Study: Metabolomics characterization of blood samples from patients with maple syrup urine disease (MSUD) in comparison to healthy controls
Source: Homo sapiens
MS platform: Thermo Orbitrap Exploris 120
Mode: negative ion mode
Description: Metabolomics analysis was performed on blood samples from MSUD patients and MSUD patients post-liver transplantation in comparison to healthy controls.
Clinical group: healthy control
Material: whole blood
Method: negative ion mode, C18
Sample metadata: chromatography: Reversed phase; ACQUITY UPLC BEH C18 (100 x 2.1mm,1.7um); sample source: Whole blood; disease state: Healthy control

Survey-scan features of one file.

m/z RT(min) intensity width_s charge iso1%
367.231 2.25 1.0e5 6 - -
377.253 2.25 9.7e4 3 - -
433.236 2.25 7.8e4 4 - -
215.129 2.25 5.7e4 3 - -
376.256 2.25 5.7e4 2 - -
404.198 2.25 5.7e4 4 - -
239.060 2.26 3.7e5 4 - -
213.186 2.26 2.4e5 5 - -
223.028 2.26 1.5e5 4 - -
468.333 2.26 1.4e5 2 - -
439.125 2.26 8.8e4 3 - -
343.995 2.26 7.8e4 16 - -
359.242 2.26 6.0e4 4 - -
361.187 2.26 6.0e4 3 - -
112.052 2.26 5.8e4 2 - -
311.982 2.26 5.1e4 21 - -
445.225 2.26 4.7e4 2 - -
552.331 2.26 3.6e5 4 1 35
299.202 2.26 2.1e5 3 1 29
485.385 2.26 8.6e4 3 - -
385.238 2.26 7.9e4 4 - -
582.281 2.26 7.3e4 5 - -
443.317 2.26 6.3e4 5 - -
85.029 2.26 5.5e4 15 - -
422.328 2.26 5.3e4 4 - -
671.475 2.26 5.3e4 3 - -
431.313 2.26 4.6e4 5 - -
489.278 2.27 4.8e5 3 1 28
473.283 2.27 3.3e5 3 1 33
564.344 2.27 2.4e5 2 1 32
450.263 2.27 2.0e5 4 1 31
421.203 2.27 1.6e5 5 - -
199.134 2.27 1.0e5 4 - -
570.341 2.27 8.0e4 3 - -
346.177 2.27 6.5e4 2 - -
526.294 2.27 4.7e5 5 1 27
599.501 2.27 1.8e5 13 - -
307.195 2.27 1.6e5 3 - -
342.199 2.27 1.4e5 4 - -
489.359 2.27 1.1e5 6 - -
315.235 2.27 1.0e5 4 - -
257.240 2.27 5.1e4 4 - -
114.949 2.27 4.6e4 5 - -
581.321 2.28 2.3e5 4 1 32
646.334 2.28 1.3e5 3 - -
809.517 2.28 1.2e5 12 - -
504.310 2.28 1.1e5 2 - -
554.302 2.28 1.0e5 3 - -
858.532 2.28 7.7e4 2 - -
650.277 2.28 7.0e4 3 - -
490.362 2.28 6.2e4 4 - -
571.289 2.28 6.8e5 3 1 26
77.257 2.28 3.4e5 2 - -
337.206 2.28 2.8e5 4 1 19
660.350 2.28 1.6e5 3 1 50
671.268 2.28 1.5e5 4 1 51
478.294 2.28 1.3e5 3 - -
393.285 2.28 1.3e5 23 - -
75.700 2.28 1.2e5 2 - -
383.242 2.28 1.2e5 3 - -
240.059 2.28 6.5e4 4 - -
961.483 2.28 5.6e4 2 - -
119.024 2.28 5.3e4 7 - -
267.233 2.28 1.8e5 3 1 21
77.588 2.28 1.1e5 3 - -
77.369 2.28 1.0e5 2 - -
85.250 2.28 8.9e4 3 - -
883.655 2.28 5.3e4 7 - -
128.960 2.28 5.2e4 5 - -
382.245 2.28 5.2e4 2 - -
96.513 2.28 4.8e4 6 - -
597.305 2.29 3.1e5 4 1 38
465.359 2.29 2.2e5 12 - -
381.247 2.29 9.5e4 5 - -
432.261 2.29 6.4e4 3 - -
748.528 2.29 5.3e4 7 - -
117.020 2.29 4.6e4 4 - -
171.103 2.29 6.1e5 4 1 10
854.592 2.29 5.2e5 16 1 55
378.242 2.29 4.5e5 8 1 25
187.098 2.29 2.6e5 4 - -
239.202 2.29 1.6e5 5 - -
802.597 2.29 1.4e5 13 - -
765.248 2.29 1.4e5 4 1 51
433.257 2.29 1.4e5 2 - -
415.322 2.29 1.2e5 2 - -
369.301 2.29 1.0e5 9 - -
421.280 2.29 9.8e4 13 - -
431.317 2.29 7.2e4 2 - -
770.248 2.29 6.5e4 3 - -
359.220 2.29 5.8e4 3 - -
789.548 2.29 5.7e4 7 - -
133.027 2.29 5.0e4 7 - -
496.268 2.30 2.3e5 4 1 34
157.123 2.30 1.4e5 6 - -
535.400 2.30 8.5e4 8 - -
157.087 2.30 6.2e4 16 - -
453.359 2.30 5.1e4 7 - -
264.161 2.30 4.8e4 3 - -
303.961 2.30 4.7e4 3 - -
